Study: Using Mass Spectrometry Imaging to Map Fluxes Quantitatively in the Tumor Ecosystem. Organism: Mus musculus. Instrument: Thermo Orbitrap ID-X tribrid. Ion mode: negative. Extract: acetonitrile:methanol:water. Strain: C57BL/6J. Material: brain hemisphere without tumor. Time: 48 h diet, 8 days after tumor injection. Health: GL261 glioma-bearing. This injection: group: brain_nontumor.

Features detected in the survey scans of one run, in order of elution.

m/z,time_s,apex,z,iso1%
230.023,410,1.7e3,-,-
144.028,410,1.7e3,-,-
91.030,410,1.5e3,-,-
90.971,410,1.3e3,-,-
114.056,410,1.3e3,-,-
128.035,412,1.3e4,1,6
274.105,412,1.3e4,-,-
211.002,412,8.8e3,-,-
92.022,412,5.1e3,-,-
207.051,412,5.0e3,-,-
440.156,412,4.2e3,-,-
118.918,412,4.2e3,-,-
135.018,412,4.1e3,-,-
225.094,412,3.7e3,-,-
237.125,412,3.4e3,-,-
92.026,412,2.9e3,-,-
173.009,412,2.9e3,-,-
251.004,412,2.7e3,-,-
270.969,412,2.6e3,-,-
148.040,412,2.2e3,-,-
235.046,412,2.1e3,-,-
163.023,412,1.9e3,-,-
345.010,412,1.6e3,-,-
155.947,412,1.4e3,-,-
75.009,414,1.8e4,-,-
487.101,414,1.4e4,1,21
126.905,414,1.2e4,-,-
145.014,414,8.2e3,-,-
85.030,414,6.3e3,-,-
247.082,414,4.1e3,-,-
133.010,414,3.8e3,-,-
253.050,414,3.8e3,-,-
428.028,414,3.8e3,-,-
154.062,414,3.1e3,-,-
328.981,414,2.7e3,-,-
307.115,414,2.1e3,-,-
226.097,414,1.9e3,-,-
194.940,414,1.9e3,-,-
250.093,414,1.8e3,-,-
110.072,414,1.6e3,-,-
133.011,416,1.8e4,-,-
177.040,416,2.9e3,-,-
258.039,416,2.7e3,-,-
169.012,416,1.7e3,-,-
559.063,417,7.3e3,1,40
131.083,417,2.6e3,-,-
558.042,417,2.3e3,-,-
133.021,417,1.7e3,-,-
135.018,419,2.5e4,-,-
166.054,419,1.3e4,-,-
154.996,419,1.2e4,-,-
580.049,419,6.7e3,-,-
100.986,419,4.2e3,-,-
174.088,419,4.2e3,-,-
278.529,419,3.6e3,2,23
133.025,419,3.2e3,-,-
175.025,419,3.0e3,-,-
300.050,419,3.0e3,-,-
93.019,419,2.9e3,-,-
133.022,419,2.2e3,-,-
133.008,419,2.0e3,-,-
122.968,419,1.9e3,-,-
101.025,421,2.0e4,1,4
267.036,421,1.3e4,-,-
134.016,421,9.0e3,1,9
99.926,421,8.0e3,-,-
232.940,421,6.7e3,-,-
102.056,421,5.7e3,-,-
98.025,421,3.9e3,-,-
239.035,421,3.9e3,-,-
140.010,421,3.6e3,-,-
234.924,421,3.2e3,-,-
133.020,421,3.0e3,-,-
232.925,421,2.9e3,-,-
133.026,421,2.2e3,-,-
259.023,421,2.1e3,-,-
90.971,421,1.6e3,-,-
174.947,421,1.6e3,-,-
273.039,421,1.6e3,-,-
93.001,423,2.3e4,-,-
607.074,423,1.5e4,-,-
174.957,423,1.4e4,-,-
193.036,423,1.1e4,-,-
275.125,423,1.0e4,1,17
302.534,423,8.8e3,-,-
234.914,423,7.5e3,-,-
243.028,423,5.3e3,-,-
122.907,423,5.2e3,-,-
67.342,423,4.6e3,-,-
135.030,423,3.0e3,-,-
67.342,423,2.6e3,-,-
334.126,423,2.6e3,-,-
178.051,423,2.3e3,-,-
161.009,423,1.9e3,-,-
114.934,423,1.4e3,-,-
176.934,425,1.4e4,-,-
156.946,425,1.1e4,-,-
613.143,425,6.2e3,1,28
314.881,425,5.6e3,-,-
173.016,425,5.0e3,-,-
